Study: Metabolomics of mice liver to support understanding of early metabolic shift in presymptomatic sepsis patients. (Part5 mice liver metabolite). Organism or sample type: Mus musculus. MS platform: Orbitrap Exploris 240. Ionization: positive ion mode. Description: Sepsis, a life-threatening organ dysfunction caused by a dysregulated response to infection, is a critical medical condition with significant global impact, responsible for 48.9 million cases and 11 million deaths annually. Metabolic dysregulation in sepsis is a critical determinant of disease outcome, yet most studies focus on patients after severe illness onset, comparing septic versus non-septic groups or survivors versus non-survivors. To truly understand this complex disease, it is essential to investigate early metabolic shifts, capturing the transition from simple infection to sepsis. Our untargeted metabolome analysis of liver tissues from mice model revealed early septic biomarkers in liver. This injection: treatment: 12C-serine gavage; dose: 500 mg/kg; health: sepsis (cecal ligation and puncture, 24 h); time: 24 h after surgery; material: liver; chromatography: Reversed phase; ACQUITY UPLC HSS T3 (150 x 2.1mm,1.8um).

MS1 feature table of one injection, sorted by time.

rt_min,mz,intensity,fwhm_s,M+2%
1.88,260.172,7.7e4,3,-
1.88,470.812,5.8e4,5,-
1.89,256.275,3.6e5,3,-
1.89,167.091,3.2e5,18,-
1.89,140.143,1.6e5,3,-
1.89,159.013,1.0e5,41,-
1.89,383.105,8.3e4,2,-
1.89,395.411,5.4e4,3,-
1.91,205.118,1.1e5,3,-
1.92,274.187,3.3e5,3,-
1.92,132.958,2.7e5,56,-
1.92,134.081,1.1e5,4,-
1.93,84.044,5.9e5,4,-
1.93,176.103,5.9e5,3,-
1.95,76.039,1.5e5,4,-
1.95,173.092,8.0e4,5,-
1.97,180.087,5.7e5,3,-
1.97,145.050,5.2e5,4,-
1.97,411.147,2.7e5,3,-
1.97,85.028,2.6e5,3,-
1.97,163.060,2.2e5,3,-
1.97,233.042,1.6e5,3,-
1.97,195.086,1.3e5,3,-
1.97,127.039,1.1e5,4,-
1.97,97.028,7.7e4,4,-
1.97,295.011,6.8e4,3,-
2.00,205.101,2.0e5,3,-
2.00,146.118,1.2e5,18,-
2.02,212.103,3.8e5,3,-
2.02,259.092,7.8e4,3,-
2.02,84.081,7.4e4,4,-
2.04,150.969,1.7e5,51,-
2.04,318.792,5.8e4,37,-
2.05,186.112,1.1e5,4,-
2.05,128.071,1.0e5,5,-
2.05,104.963,7.6e4,55,-
2.07,189.087,4.9e5,3,-
2.07,172.060,2.6e5,4,-
2.07,130.050,1.9e5,5,-
2.07,211.069,1.0e5,4,-
2.07,171.076,5.7e4,3,-
2.08,162.076,2.1e5,4,-
2.08,144.066,1.6e5,5,-
2.09,89.964,6.2e5,26,-
2.09,190.964,3.7e5,4,-
2.09,189.073,1.8e5,18,-
2.09,308.899,1.6e5,5,-
2.09,232.165,8.4e4,4,-
2.10,162.969,9.9e4,4,-
2.10,144.958,7.7e4,4,-
2.10,307.915,6.7e4,5,-
2.12,233.113,5.8e4,3,-
2.16,101.060,2.3e5,4,-
2.17,246.145,1.2e5,4,-
2.18,189.123,1.1e5,4,-
2.20,219.134,9.9e4,4,-
2.23,141.959,2.1e5,6,-
2.23,159.969,9.9e4,6,-
2.23,113.964,5.3e4,7,-
2.28,400.800,5.8e4,112,-
2.29,158.118,1.6e5,5,-
2.34,133.032,5.4e5,4,5
2.34,104.053,3.4e5,4,-
2.34,102.055,7.3e4,12,-
2.34,249.983,6.6e4,4,-
2.38,74.096,2.1e5,17,-
2.45,73.969,2.9e5,131,-
2.45,115.963,1.2e5,217,-
2.46,141.066,2.1e5,4,-
2.46,145.050,1.7e5,5,-
2.46,85.028,1.5e5,5,-
2.46,119.959,1.2e5,9,-
2.46,205.121,6.2e4,4,-
2.46,480.836,5.6e4,111,-
2.47,308.091,1.9e5,4,-
2.49,161.092,8.0e4,4,-
2.50,113.035,7.5e4,5,-
2.50,312.884,5.5e4,4,-
2.57,81.954,5.5e4,100,-
2.63,84.044,4.8e5,8,-
2.67,86.096,1.5e5,7,-
2.67,194.079,7.0e4,4,-
2.72,260.197,8.9e4,5,-
2.73,462.825,1.2e5,111,-
2.73,96.982,6.0e4,89,-
2.74,229.155,6.3e4,5,-
2.81,124.039,6.1e4,6,-
2.83,133.050,4.1e5,3,-
2.83,146.092,2.0e5,5,-
2.85,187.058,5.9e5,5,-
2.85,85.028,1.1e5,5,-
2.86,150.076,3.2e5,5,-
2.86,115.039,1.3e5,5,-
2.86,73.028,7.2e4,6,-
2.86,182.102,5.6e4,5,-
2.92,192.159,6.7e4,5,-
2.97,119.959,1.2e5,29,-
3.05,247.129,8.1e4,5,-
3.09,189.123,1.3e5,5,-
3.16,212.113,2.3e5,5,-
